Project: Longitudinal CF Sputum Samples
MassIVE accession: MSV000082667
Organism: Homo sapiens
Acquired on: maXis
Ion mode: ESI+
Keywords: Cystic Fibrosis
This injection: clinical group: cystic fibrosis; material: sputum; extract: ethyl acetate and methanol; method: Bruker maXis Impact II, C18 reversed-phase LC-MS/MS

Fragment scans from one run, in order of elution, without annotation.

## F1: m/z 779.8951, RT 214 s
119.105:6 172.074:6 226.119:8 301.151:7 314.156:7 393.266:10 395.181:6 416.149:6 454.684:7 543.124:8 570.097:7 581.318:7 594.326:8 635.153:8 637.678:6 650.325:7 656.886:6 663.971:6 685.950:6 693.675:6 732.697:7 737.387:7 738.590:8 739.036:7 776.406:11 776.465:7 777.899:11 779.895:100

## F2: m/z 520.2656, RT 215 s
86.090:17 110.066:52 115.045:29 120.076:99 121.079:14 129.098:34 131.077:15 143.114:24 157.058:89 159.070:15 171.107:32 175.070:75 181.104:27 186.122:25 203.063:100 209.102:50 237.120:38 240.131:15 251.150:20 260.091:21 288.134:26 327.171:19 345.173:18 351.215:21 379.209:25 381.190:19 481.259:14 492.290:14

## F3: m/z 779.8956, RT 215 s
110.071:5 129.099:7 203.071:5 237.116:4 284.158:4 287.165:4 351.219:4 395.192:5 455.217:5 488.240:4 492.792:5 526.785:4 565.303:4 658.975:4 661.692:4 662.364:4 691.854:4 703.724:5 712.571:4 715.890:4 736.373:6 751.885:5 762.092:5 764.408:5 769.758:5 775.048:6 776.769:5 779.894:100

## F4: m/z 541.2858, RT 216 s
101.065:8 118.083:9 120.074:15 136.068:10 141.097:21 159.086:15 169.095:30 186.123:8 188.070:28 189.125:12 223.154:25 237.121:8 251.148:57 286.175:100 287.176:20 298.139:25 346.167:9 387.224:17 389.702:11 390.203:9 398.703:12 399.206:10 417.217:13 435.200:8 438.729:8 445.207:11 528.246:19 532.284:9

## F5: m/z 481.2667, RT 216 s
88.032:21 102.049:24 120.076:75 129.097:100 169.128:22 187.141:25 197.128:45 213.081:44 234.118:23 260.139:24 263.149:22 269.127:56 282.146:21 285.136:24 294.179:62 326.166:53 328.082:22 353.218:32 376.171:21 388.199:28 408.225:38 425.235:28 433.212:20 435.225:24 448.716:22 454.223:20 456.260:32 465.247:46

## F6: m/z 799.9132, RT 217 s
204.077:13 229.155:19 237.118:25 265.116:12 274.138:16 345.180:13 412.186:13 477.083:16 500.279:13 613.349:52 625.709:16 651.683:12 682.136:12 695.355:12 733.642:13 734.744:12 745.677:12 753.130:12 770.393:16 770.632:18 770.884:31 771.129:12 779.894:14 795.656:22 795.902:17 796.902:12 798.350:14 799.917:100

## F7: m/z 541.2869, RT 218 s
102.050:5 110.066:7 120.074:17 129.094:5 136.071:5 141.098:10 159.086:7 169.093:31 223.154:12 224.158:4 231.117:5 251.147:18 286.175:100 287.177:12 298.139:8 387.226:8 389.692:15 398.702:9 417.218:6 419.239:7 435.204:21 438.222:6 445.207:11 518.253:5 528.245:8

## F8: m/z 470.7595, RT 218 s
120.076:100 121.082:16 129.100:6 171.109:7 181.094:10 199.104:10 201.120:7 207.111:12 217.131:7 230.146:6 233.162:79 234.166:15 235.104:7 248.158:27 249.165:5 261.157:22 264.131:7 269.163:5 282.144:22 318.164:7 330.176:10 331.189:5 349.207:16 359.194:5 428.250:10 446.259:100 447.262:21 470.757:8

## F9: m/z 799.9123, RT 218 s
189.124:13 229.159:12 237.122:27 265.114:17 287.133:16 303.162:15 413.188:18 443.221:15 589.159:11 631.677:11 672.863:12 690.796:12 712.308:12 724.120:14 733.619:11 745.390:14 752.629:19 753.396:22 770.643:19 770.891:12 771.158:17 788.767:14 795.415:12 795.638:11 795.907:11 796.397:18 798.311:15 799.913:100

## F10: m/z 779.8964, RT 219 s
132.148:2 141.094:1 145.055:2 209.100:2 227.121:1 237.121:2 254.053:2 279.133:2 345.176:2 495.305:1 563.742:1 582.275:1 582.788:1 594.315:2 649.280:2 666.377:1 670.571:2 678.872:2 679.362:2 715.852:2 728.126:2 735.378:4 762.160:2 770.892:2 771.891:2 777.905:2 778.045:2 779.897:100

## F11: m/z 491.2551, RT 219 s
86.093:11 110.066:58 120.076:100 129.098:31 143.114:11 145.058:11 155.113:11 159.071:13 173.125:29 181.107:34 209.100:42 221.126:14 231.152:12 237.118:26 244.132:10 278.191:10 286.142:12 315.161:12 322.186:16 327.201:10 343.162:15 354.678:14 366.172:18 411.199:10 416.724:15 449.216:10 456.239:10 491.254:12

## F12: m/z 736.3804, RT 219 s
138.051:10 238.120:7 279.132:17 287.145:8 304.198:7 445.136:7 473.675:7 505.270:8 511.213:8 519.211:7 528.331:8 561.752:7 563.804:7 615.782:8 627.403:7 644.309:7 676.621:7 679.652:7 686.378:8 694.351:7 697.827:7 701.725:9 730.025:7 730.899:8 732.399:7 733.401:10 734.403:14 736.379:100

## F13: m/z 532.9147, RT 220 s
110.066:18 118.082:13 119.087:8 120.076:28 129.098:12 131.075:8 136.071:30 162.099:10 166.054:12 181.057:9 185.129:9 187.101:9 189.121:20 207.119:10 215.137:10 217.132:8 235.118:28 237.121:100 238.122:13 265.118:14 276.037:19 277.044:8 278.037:10 279.153:8 382.192:14 480.719:11 485.275:8 501.944:8

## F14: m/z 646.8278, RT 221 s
86.091:14 120.076:25 136.074:26 158.096:36 168.073:13 185.089:20 203.120:100 205.116:27 213.157:14 226.117:13 231.112:49 233.144:18 276.041:22 288.139:19 393.303:28 412.192:15 437.202:13 470.216:13 495.225:14 557.332:13 584.777:15 595.320:14 606.949:13 618.029:14 619.276:14 623.809:14 640.312:23 646.824:31

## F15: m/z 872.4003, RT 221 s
132.098:22 254.112:15 266.148:17 284.162:13 353.182:12 415.255:100 416.257:16 426.196:20 502.280:45 555.233:25 557.244:12 611.272:14 631.321:27 670.269:35 757.309:14 769.336:79 770.334:21 776.308:12 777.378:24 797.842:57 798.351:41 798.853:33 806.850:29 807.358:25 807.843:18 807.879:14 826.387:15 857.359:15

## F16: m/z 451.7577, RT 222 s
120.079:8 173.125:100 174.128:6 201.121:17 213.141:4 237.134:9 254.160:19 302.169:10 351.700:18 352.197:7 373.237:5 384.201:7 401.230:8 402.227:6 449.233:6

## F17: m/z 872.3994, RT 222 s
132.095:11 231.169:21 415.255:100 416.255:19 426.202:15 502.286:48 503.300:18 555.242:25 631.326:14 670.268:35 671.270:17 688.345:11 748.307:11 748.821:13 760.377:12 769.337:73 770.335:27 797.851:36 798.350:79 798.839:14 799.359:18 806.855:21 807.346:29 807.853:11 826.362:12 856.354:22 863.388:14 872.392:49

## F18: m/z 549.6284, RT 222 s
86.090:12 102.052:9 110.067:46 120.074:30 181.102:8 187.140:87 209.101:15 209.135:9 215.137:21 221.123:9 223.154:10 227.113:56 228.116:14 272.167:13 280.140:52 281.152:10 326.182:18 336.166:9 377.223:10 393.223:49 394.224:11 397.215:14 405.221:16 452.743:10 453.250:17 466.275:10 494.269:100 495.272:37

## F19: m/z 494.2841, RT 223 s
86.090:11 110.070:28 120.075:18 129.099:34 141.098:30 145.094:88 159.091:40 173.088:100 186.121:32 187.104:11 215.098:15 241.152:14 263.099:11 267.181:12 268.165:13 272.175:17 285.195:20 286.173:65 300.167:18 343.189:14 355.178:24 372.200:29 408.743:16 459.297:12 471.266:41 472.272:23 485.772:11 494.286:13

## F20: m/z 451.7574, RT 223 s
86.091:5 173.125:100 174.128:11 185.097:8 201.119:5 237.132:10 254.158:18 302.172:12 342.696:4 351.698:14 352.202:6 373.233:5 384.201:8 401.229:16 402.228:4 449.241:5

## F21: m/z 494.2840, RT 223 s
86.091:17 101.066:15 129.100:17 130.062:10 141.097:12 145.093:90 146.097:14 157.131:11 159.088:34 173.089:100 174.093:24 186.120:42 215.102:10 237.128:11 241.153:12 272.176:14 276.039:12 285.187:10 286.176:20 331.199:14 355.181:10 372.200:26 399.233:13 408.247:20 453.258:18 459.292:13 471.277:42 472.275:19

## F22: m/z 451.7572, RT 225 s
86.091:6 173.125:100 174.129:8 185.098:6 201.120:9 237.131:10 254.159:25 293.158:6 302.168:11 351.698:14 373.233:6 384.201:7 401.229:12

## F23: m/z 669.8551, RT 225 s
102.053:7 120.074:8 185.161:21 187.104:100 188.111:9 213.156:6 215.133:6 263.137:7 288.156:8 415.232:45 416.231:5 416.266:7 435.198:8 450.235:6 468.245:9 548.280:15 561.292:6 567.805:11 573.068:5 576.807:12 577.301:11 607.350:20 619.330:8 620.321:5 661.860:9 666.946:6 667.382:6 669.859:8

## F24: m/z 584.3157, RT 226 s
86.090:16 120.061:27 129.099:18 159.112:11 171.072:21 171.109:9 173.125:20 187.107:11 189.085:45 201.118:14 207.095:100 215.135:36 229.153:9 258.141:28 285.151:12 316.148:17 318.174:10 327.161:9 338.707:11 343.232:13 371.225:9 467.283:9 524.777:10 566.301:28 566.809:14 573.300:10 575.306:19 584.315:13

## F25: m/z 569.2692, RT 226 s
110.066:15 118.081:17 120.074:9 129.095:26 136.069:21 159.089:22 173.121:11 183.110:10 221.122:11 229.122:12 229.154:9 235.113:11 237.121:100 238.123:23 245.129:10 260.195:13 265.118:26 281.121:13 338.144:11 371.167:9 412.178:12 482.205:11 516.734:10 530.567:9 550.300:20 553.275:10 556.913:9 557.583:10

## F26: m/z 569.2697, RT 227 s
110.066:17 118.083:8 120.077:9 129.098:5 136.074:16 166.056:5 183.109:8 192.098:6 217.134:4 229.120:14 235.119:13 237.121:100 238.123:19 260.190:4 265.115:38 283.147:6 285.131:4 382.186:9 441.196:4 451.229:5 489.724:6 525.252:4 534.256:5 540.743:6 541.255:4 563.593:9 564.267:5 569.264:6

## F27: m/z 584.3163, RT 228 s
120.061:22 159.107:13 171.074:29 173.123:28 187.107:11 189.086:42 201.119:20 207.095:100 237.122:9 244.129:12 316.149:11 325.182:7 415.733:7 422.725:11 431.735:9 438.233:7 458.267:7 464.238:7 472.265:17 481.266:8 525.290:8 526.296:8 566.308:54 566.806:13 567.307:11 573.310:9 575.310:10 584.314:12

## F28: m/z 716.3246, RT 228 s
129.065:15 136.067:11 159.087:16 183.149:62 205.088:24 211.140:74 212.144:20 229.151:12 240.096:20 285.089:22 286.168:16 302.095:32 318.102:15 318.181:42 337.151:19 353.145:13 363.131:14 381.140:78 415.233:100 416.242:55 422.231:21 466.236:13 494.218:24 559.809:14 561.726:13 638.698:12 693.699:14 703.376:13

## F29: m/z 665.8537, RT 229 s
86.088:9 145.093:27 159.089:28 173.089:87 174.090:11 229.115:49 245.075:44 247.126:16 286.174:100 287.178:10 300.172:21 344.147:18 362.153:22 444.260:27 457.245:15 472.253:36 521.263:10 527.360:9 542.788:9 579.804:35 580.313:14 580.824:11 607.308:29 607.812:22 608.309:19 613.325:9 657.353:19 665.852:87

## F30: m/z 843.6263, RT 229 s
77.965:2 132.097:2 177.102:2 204.085:2 227.155:2 340.155:2 415.228:3 578.566:3 606.290:2 666.293:2 666.373:3 667.850:2 686.834:2 690.614:2 691.057:2 721.798:2 722.833:2 752.611:2 769.843:2 777.910:3 778.466:2 798.972:3 832.393:2 832.805:2 839.145:2 841.329:3 841.474:3 843.626:100

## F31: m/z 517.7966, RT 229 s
84.040:10 90.051:18 102.048:16 120.079:26 129.098:18 173.125:81 177.099:18 201.084:100 201.120:66 202.086:13 203.088:10 205.097:25 219.100:17 277.117:10 299.205:15 300.189:27 313.224:10 334.144:11 341.221:14 370.244:18 383.272:16 394.751:14 398.235:10 469.318:14 473.264:13 489.325:11 499.309:10 500.326:11

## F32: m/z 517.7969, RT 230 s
84.038:8 84.074:7 86.091:6 90.050:10 102.050:28 120.076:61 121.079:7 129.098:14 173.125:100 174.129:9 177.099:15 201.084:87 201.121:55 202.088:12 205.096:15 219.096:17 228.167:10 277.118:12 299.206:6 300.191:10 334.137:7 370.241:16 389.218:13 469.313:6 473.269:12 481.316:9 489.320:6 499.323:14

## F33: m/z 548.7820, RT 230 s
136.071:24 159.087:5 235.142:39 236.146:8 256.139:13 263.138:12 284.141:10 408.708:5 417.716:100 418.218:31 418.717:9 450.247:4 499.244:9 499.744:6

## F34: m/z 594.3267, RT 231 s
84.108:10 110.065:33 118.081:14 120.077:15 136.073:12 181.105:11 187.139:15 188.142:11 199.116:9 205.119:13 207.109:57 208.113:10 209.100:24 215.137:14 233.162:13 235.105:11 249.122:9 261.155:11 439.232:9 457.253:9 472.718:8 478.259:8 530.019:9 531.271:11 537.284:9 544.791:10 586.315:19 594.325:100

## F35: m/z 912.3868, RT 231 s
231.172:21 284.155:21 415.251:53 416.261:19 429.281:20 591.567:17 631.319:24 640.439:17 671.316:18 736.203:18 769.336:26 774.435:16 776.661:16 785.273:16 837.835:28 838.328:24 845.361:16 854.383:21 864.896:24 879.434:19 893.958:18 903.808:16 904.390:16 904.899:16 905.903:18 908.463:29 909.753:16 912.383:100

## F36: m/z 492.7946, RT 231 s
86.090:26 102.052:63 118.083:25 120.077:19 155.077:15 159.112:18 173.124:25 187.073:19 201.084:46 203.138:15 205.117:23 215.133:20 216.095:17 231.172:16 244.091:100 245.102:34 258.106:21 284.124:16 310.190:17 312.153:31 315.126:59 327.210:21 363.713:19 377.716:25 383.185:26 400.216:38 420.265:32 428.214:19

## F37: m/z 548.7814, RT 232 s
129.096:6 136.071:42 159.086:7 235.142:56 236.147:13 256.141:18 263.136:15 284.140:16 344.184:7 344.684:4 404.222:5 408.713:8 417.715:100 418.217:53 418.718:9 499.754:5

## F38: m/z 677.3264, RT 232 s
159.072:24 203.136:65 254.149:28 290.173:70 403.257:18 440.680:21 441.186:25 465.242:14 476.199:100 476.702:45 532.749:42 533.241:24 559.245:14 567.254:54 567.758:28 568.251:16 576.259:42 576.758:22 577.263:16 593.262:17 602.774:74 603.276:37 603.774:24 611.776:15 668.812:18 669.264:56 670.265:26 677.324:59

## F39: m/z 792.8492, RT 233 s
229.152:100 230.156:18 455.181:4 531.238:5 559.235:14 584.215:6 699.242:10

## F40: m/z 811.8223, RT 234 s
203.055:7 203.085:7 229.150:69 230.105:8 230.157:7 297.071:7 457.258:7 467.267:8 510.228:7 552.326:8 585.731:8 636.356:10 671.517:7 699.239:8 701.059:8 718.702:10 734.353:7 743.811:8 755.785:9 761.034:9 761.378:8 783.919:8 795.083:7 805.117:9 807.400:9 808.040:7 809.966:14 811.820:100

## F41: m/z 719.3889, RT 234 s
118.080:7 120.080:5 169.093:9 201.126:6 215.137:7 263.132:7 286.176:100 287.179:23 288.179:6 387.222:13 415.237:10 428.245:5 476.706:5 494.264:8 546.285:5 568.291:7 577.314:6 607.362:7 616.331:12 616.827:6 660.848:10 668.876:5 680.350:7 695.362:9 710.385:7 715.626:6 716.677:8 719.394:16

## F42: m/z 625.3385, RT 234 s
116.067:11 120.078:12 195.105:9 212.100:6 323.171:7 391.198:4 477.252:4 537.041:4 580.806:4 590.655:6 614.337:5 622.030:100 623.034:34

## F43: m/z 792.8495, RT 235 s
120.077:10 140.077:8 229.151:100 230.157:23 286.175:7 340.169:6 472.208:7 529.932:6 559.242:15 560.242:7 572.299:8 584.222:16 599.779:6 602.257:7 621.195:6 645.331:6 690.491:7 698.279:7 699.242:10 699.268:11 729.819:6 741.376:6 773.337:6 783.421:7 787.370:8 789.401:7 790.267:6 790.357:7

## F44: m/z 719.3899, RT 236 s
120.075:5 169.095:13 286.174:100 287.177:17 387.223:12 576.795:4 577.307:5 607.354:10 660.845:5 710.381:6 719.390:15

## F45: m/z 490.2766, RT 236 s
118.082:19 120.078:19 129.099:17 155.114:9 159.107:20 170.061:8 173.127:100 187.108:9 187.141:16 201.121:16 205.115:55 207.128:8 237.132:15 243.127:9 244.128:21 316.146:11 322.187:9 333.212:8 352.701:9 373.184:14 388.216:8 389.255:9 391.200:22 417.247:18 428.251:14 460.283:12 476.287:8 490.278:10

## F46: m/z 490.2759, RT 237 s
118.082:27 120.076:6 128.103:5 129.099:13 159.074:8 159.109:17 173.125:100 174.128:9 187.104:9 201.120:23 205.116:64 206.119:6 226.119:13 233.163:5 244.127:26 261.157:10 276.157:4 316.152:4 332.194:6 373.187:7 389.252:5 391.196:12 417.248:8 419.227:5 444.243:10 476.285:6 481.268:6

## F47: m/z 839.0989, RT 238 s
104.048:12 127.084:10 229.148:11 312.180:9 334.108:8 362.103:18 364.096:9 416.240:7 591.082:10 597.203:8 644.233:8 718.399:21 718.737:29 719.066:17 719.714:8 730.881:8 739.050:9 739.763:8 744.378:8 762.077:10 800.453:11 802.424:8 833.079:12 835.452:8 835.969:9 836.028:9 836.463:13 839.094:100

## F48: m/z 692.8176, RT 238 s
136.072:10 185.092:10 189.122:14 213.084:35 249.121:10 277.119:22 284.123:20 302.132:10 314.138:15 383.182:15 401.202:100 402.207:16 407.150:10 502.246:25 550.311:10 569.271:11 579.281:12 601.255:16 612.446:11 625.674:10 655.853:10 659.744:11 664.171:12 675.304:11 683.267:18 684.264:14 685.295:10 690.701:10

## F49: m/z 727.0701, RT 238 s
129.098:13 133.134:10 159.086:10 187.145:10 209.136:14 215.142:13 220.100:21 237.128:30 331.187:12 350.217:12 490.205:13 502.259:11 503.277:10 516.313:21 517.311:13 539.310:12 589.292:15 632.659:11 647.300:10 650.022:13 696.366:10 702.389:20 703.403:23 714.727:10 721.071:22 724.899:11 725.380:14 727.069:100

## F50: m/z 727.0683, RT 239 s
129.101:6 166.057:7 209.138:6 232.124:8 237.133:27 238.133:4 350.218:17 451.265:8 452.270:4 516.316:16 517.317:6 546.785:9 547.288:5 596.320:12 596.821:6 647.344:3 650.022:4 673.864:4 682.366:12 682.858:7 688.040:6 688.385:4 702.390:10 703.391:10 721.055:8 721.397:6 725.388:5 727.070:100

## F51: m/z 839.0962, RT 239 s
118.090:10 120.078:9 205.121:8 274.093:11 336.103:14 362.153:10 456.210:11 459.168:12 585.336:9 636.341:10 711.353:8 718.397:9 718.726:47 719.059:16 719.083:18 719.397:28 738.919:8 745.917:9 751.366:10 762.103:10 764.084:10 765.051:10 791.821:11 796.113:9 833.780:9 835.124:9 836.427:17 839.098:100
